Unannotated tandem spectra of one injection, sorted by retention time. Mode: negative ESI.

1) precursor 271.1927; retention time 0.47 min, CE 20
peakList <- data.frame(Mz = c(197.1402, 217.1527, 179.1466, 235.1654, 253.1940, 203.1420, 189.1238, 179.1327, 221.1454, 237.1517, 190.1369, 252.1694, 177.1269, 225.1827, 219.1424, 233.1551, 189.1321, 205.1655, 219.1264, 233.1408, 147.0897, 218.1535, 236.1783, 209.1528, 219.1512, 244.0324),
  rel = c(100, 60, 52, 36, 34, 32, 28, 27, 25, 24, 19, 19, 18, 17, 14, 13, 12, 11, 10, 8, 8, 7, 7, 6, 6, 6))

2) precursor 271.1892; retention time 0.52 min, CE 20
peakList <- data.frame(Mz = c(253.1787, 195.1348, 179.1442, 219.1409, 110.0657, 251.1492, 180.9525, 235.1713, 146.0725, 252.1669, 207.1772),
  rel = c(100, 81, 69, 34, 33, 31, 27, 25, 24, 24, 23))

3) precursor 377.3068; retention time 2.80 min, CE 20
peakList <- data.frame(Mz = c(195.1721, 177.1521, 153.1270, 221.1635, 195.1859, 223.1695, 119.1041, 155.1445, 223.1485, 281.2860, 224.1729, 171.1338, 206.1632, 119.0616, 360.2568, 331.2952),
  rel = c(100, 81, 62, 49, 48, 47, 43, 43, 30, 25, 20, 18, 18, 17, 16, 14))

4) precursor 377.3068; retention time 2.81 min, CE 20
peakList <- data.frame(Mz = c(377.3033, 223.1616, 155.1402, 223.1724, 153.1278, 178.1628, 172.9558, 221.1498, 217.1236, 224.1845, 225.1767, 195.1639, 154.1335, 196.1816, 219.1696, 224.9168, 353.1090, 195.1925, 205.1429, 123.1160, 155.1247, 109.0259, 359.2779),
  rel = c(100, 77, 49, 47, 44, 29, 19, 16, 12, 11, 11, 10, 10, 9, 9, 9, 9, 8, 8, 7, 7, 7, 7))

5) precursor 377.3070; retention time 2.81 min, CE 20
peakList <- data.frame(Mz = c(195.1710, 171.2222, 377.3089, 223.1678, 205.1548, 155.1402, 196.1757, 172.1324, 344.0227, 360.7206, 221.1542, 218.8274, 283.2989, 155.1537, 282.3024, 153.1228, 179.1291, 370.7357, 166.9188),
  rel = c(100, 95, 63, 49, 40, 32, 26, 24, 22, 20, 13, 13, 11, 11, 11, 10, 9, 9, 8))

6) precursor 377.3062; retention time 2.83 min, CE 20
peakList <- data.frame(Mz = c(195.1725, 155.1442, 223.1738, 221.1604, 281.2877, 177.1835, 282.2875, 109.0260, 148.0519, 222.1480, 206.1586, 153.1296),
  rel = c(100, 72, 41, 31, 15, 13, 11, 9, 9, 8, 8, 7))

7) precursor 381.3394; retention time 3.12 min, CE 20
peakList <- data.frame(Mz = c(381.3359, 309.3372, 282.8239, 197.9199, 339.2150, 114.1310),
  rel = c(100, 5, 4, 3, 3, 3))

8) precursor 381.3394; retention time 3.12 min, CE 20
peakList <- data.frame(Mz = c(381.3380, 337.1673, 201.8629),
  rel = c(100, 3, 2))

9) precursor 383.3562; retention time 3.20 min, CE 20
peakList <- data.frame(Mz = c(383.3564, 382.3474, 383.4560),
  rel = c(100, 8, 2))

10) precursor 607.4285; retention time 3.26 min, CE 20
peakList <- data.frame(Mz = c(389.0826, 262.1898, 547.3210),
  rel = c(100, 98, 45))

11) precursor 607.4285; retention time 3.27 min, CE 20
peakList <- data.frame(Mz = c(589.0977, 219.6206, 174.9494),
  rel = c(100, 90, 73))

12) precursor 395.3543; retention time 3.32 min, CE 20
peakList <- data.frame(Mz = c(335.3235, 351.3607, 155.0712, 336.3321, 348.6921, 352.3658),
  rel = c(100, 25, 17, 11, 10, 10))

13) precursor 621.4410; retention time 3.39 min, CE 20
peakList <- data.frame(Mz = c(500.2900),
  rel = c(100))

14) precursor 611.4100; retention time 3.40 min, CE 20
peakList <- data.frame(Mz = c(111.6522),
  rel = c(100))

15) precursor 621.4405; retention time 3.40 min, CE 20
peakList <- data.frame(Mz = c(180.8295),
  rel = c(100))

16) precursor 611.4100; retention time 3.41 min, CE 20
peakList <- data.frame(Mz = c(194.9269),
  rel = c(100))

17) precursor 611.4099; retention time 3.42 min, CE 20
peakList <- data.frame(Mz = c(356.3342, 375.7307),
  rel = c(100, 86))

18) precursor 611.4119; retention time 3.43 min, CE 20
peakList <- data.frame(Mz = c(277.2267, 281.9404),
  rel = c(100, 51))

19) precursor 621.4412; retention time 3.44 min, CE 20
peakList <- data.frame(Mz = c(203.8529),
  rel = c(100))

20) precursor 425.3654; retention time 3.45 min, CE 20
peakList <- data.frame(Mz = c(363.3640, 364.3559, 425.3600, 364.3761, 407.3579, 381.3824, 382.3860, 408.3532, 365.3592, 363.3192, 261.3216),
  rel = c(100, 56, 54, 34, 15, 13, 9, 6, 6, 6, 4))

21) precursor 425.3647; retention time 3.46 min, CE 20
peakList <- data.frame(Mz = c(363.3640, 425.3646, 364.3610, 407.3580, 361.3432, 365.3806, 408.3636, 383.3853, 365.3590, 309.0649, 129.9622, 385.3520, 129.8450, 362.3383, 407.2631, 343.3340),
  rel = c(100, 49, 36, 17, 6, 5, 5, 4, 3, 3, 2, 2, 2, 2, 2, 2))

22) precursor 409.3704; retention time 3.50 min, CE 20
peakList <- data.frame(Mz = c(409.3727, 349.3524, 342.3456),
  rel = c(100, 13, 3))

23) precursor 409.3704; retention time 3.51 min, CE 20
peakList <- data.frame(Mz = c(409.3731, 225.1853),
  rel = c(100, 4))

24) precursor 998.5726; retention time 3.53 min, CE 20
peakList <- data.frame(Mz = c(998.5789, 920.5040, 277.2217, 657.5512, 936.5640, 626.2131, 952.4718, 963.3908, 278.2184, 939.3677),
  rel = c(100, 44, 30, 30, 30, 29, 27, 26, 21, 20))

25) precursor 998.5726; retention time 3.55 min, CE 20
peakList <- data.frame(Mz = c(998.5609, 937.5807, 278.2223, 649.2490),
  rel = c(100, 31, 28, 28))

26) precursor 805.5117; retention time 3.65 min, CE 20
peakList <- data.frame(Mz = c(263.2051, 277.2229, 253.1026, 255.2348, 499.3051, 409.2428, 292.2347, 263.1822, 194.9060),
  rel = c(100, 59, 41, 38, 32, 26, 20, 17, 16))

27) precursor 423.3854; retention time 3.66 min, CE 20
peakList <- data.frame(Mz = c(423.3884, 379.3982, 363.3724, 380.3979, 215.8871, 367.0607, 406.4072, 380.3514, 229.9929, 364.3757),
  rel = c(100, 4, 3, 2, 1, 1, 1, 1, 1, 1))

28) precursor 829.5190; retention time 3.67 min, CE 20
peakList <- data.frame(Mz = c(829.5151, 225.0076, 613.0811, 152.9868, 148.9983, 559.2297, 134.0597, 164.9850, 559.2651, 227.9988, 773.4888, 523.3024, 556.9632, 196.0290),
  rel = c(100, 7, 3, 1, 1, 1, 1, 1, 1, 1, 1, 1, 1, 1))

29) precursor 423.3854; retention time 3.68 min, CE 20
peakList <- data.frame(Mz = c(423.3827, 364.3804, 363.3781, 416.1722),
  rel = c(100, 1, 1, 1))

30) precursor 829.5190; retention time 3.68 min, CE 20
peakList <- data.frame(Mz = c(829.5215, 225.0098, 559.2583, 148.9945, 242.8871, 551.2988, 164.9886, 559.3014, 106.9913, 243.0264, 152.9854, 776.3521, 784.4781, 260.8888, 521.1179, 554.2921, 255.2313, 277.2141, 206.9901),
  rel = c(100, 5, 5, 3, 1, 1, 1, 1, 1, 1, 1, 1, 1, 1, 1, 1, 1, 1, 1))

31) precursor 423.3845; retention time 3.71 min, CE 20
peakList <- data.frame(Mz = c(423.3852, 365.3705, 363.3629, 174.6877),
  rel = c(100, 18, 7, 2))

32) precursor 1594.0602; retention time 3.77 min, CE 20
peakList <- data.frame(Mz = c(819.5337, 277.2211, 820.5418, 513.3029, 773.5501, 1548.0446, 773.5104, 142.1206, 560.7320, 406.6909, 278.2259, 1515.2762, 523.6733, 277.1801, 795.9899, 336.8783, 1379.6528, 1182.2863, 161.0514, 774.5408, 820.4241, 1049.7413, 143.2736),
  rel = c(100, 46, 39, 32, 14, 12, 8, 7, 5, 4, 3, 3, 3, 2, 2, 2, 2, 2, 2, 2, 2, 2, 2))

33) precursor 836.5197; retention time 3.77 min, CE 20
peakList <- data.frame(Mz = c(278.2254, 279.2308, 277.2323, 770.4902, 278.2159, 277.2151),
  rel = c(100, 67, 65, 44, 41, 36))

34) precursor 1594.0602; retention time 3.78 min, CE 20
peakList <- data.frame(Mz = c(819.5275, 277.2205, 820.5392, 774.5399, 821.5528, 773.5532, 820.4902, 513.3181, 513.2930, 278.2332, 754.6447, 817.5521, 1455.0792, 1548.9441, 745.5148, 760.3931, 1034.7380, 1548.0061),
  rel = c(100, 48, 20, 14, 11, 10, 10, 8, 8, 3, 3, 2, 2, 2, 2, 2, 2, 2))

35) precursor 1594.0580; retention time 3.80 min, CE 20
peakList <- data.frame(Mz = c(819.5223, 277.2129, 773.4980, 277.2244, 514.8087, 820.7699, 774.5348, 225.4292, 208.6405, 513.3223, 819.2481, 1534.4386, 998.9948, 820.5542, 816.4169, 353.5126),
  rel = c(100, 28, 21, 13, 10, 7, 7, 6, 6, 5, 5, 5, 4, 4, 3, 3))

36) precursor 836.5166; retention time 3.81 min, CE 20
peakList <- data.frame(Mz = c(277.2173, 278.2123, 253.0951, 279.2198, 135.0833, 242.7945, 244.2143, 514.2853),
  rel = c(100, 98, 21, 19, 11, 11, 11, 11))

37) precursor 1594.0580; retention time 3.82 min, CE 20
peakList <- data.frame(Mz = c(819.5256, 549.4223, 277.2135, 746.4820, 843.5326, 820.5344, 514.3397, 766.5647, 820.4651),
  rel = c(100, 88, 49, 34, 33, 23, 8, 8, 8))

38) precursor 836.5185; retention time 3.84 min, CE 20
peakList <- data.frame(Mz = c(277.2127, 118.1225, 278.2256, 439.2171, 118.1003, 280.1878),
  rel = c(100, 74, 66, 51, 36, 36))

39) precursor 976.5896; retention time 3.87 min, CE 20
peakList <- data.frame(Mz = c(306.0938, 255.2188, 595.2260, 663.5126, 628.2427, 399.1351, 400.1616, 280.2357, 621.2062, 652.4146),
  rel = c(100, 82, 82, 73, 64, 49, 47, 42, 40, 40))

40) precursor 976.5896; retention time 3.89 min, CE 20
peakList <- data.frame(Mz = c(976.5938, 279.2326, 900.5004, 660.3530, 397.1450, 278.2290, 538.2180, 398.1176, 914.5529, 678.3671, 695.6223, 277.8342),
  rel = c(100, 15, 15, 12, 12, 10, 10, 9, 9, 8, 7, 5))

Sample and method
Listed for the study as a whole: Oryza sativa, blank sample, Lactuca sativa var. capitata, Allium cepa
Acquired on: Waters Xevo G2 Q-Tof
Run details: tissue: leaf; organism: Laurus nobilis
Study: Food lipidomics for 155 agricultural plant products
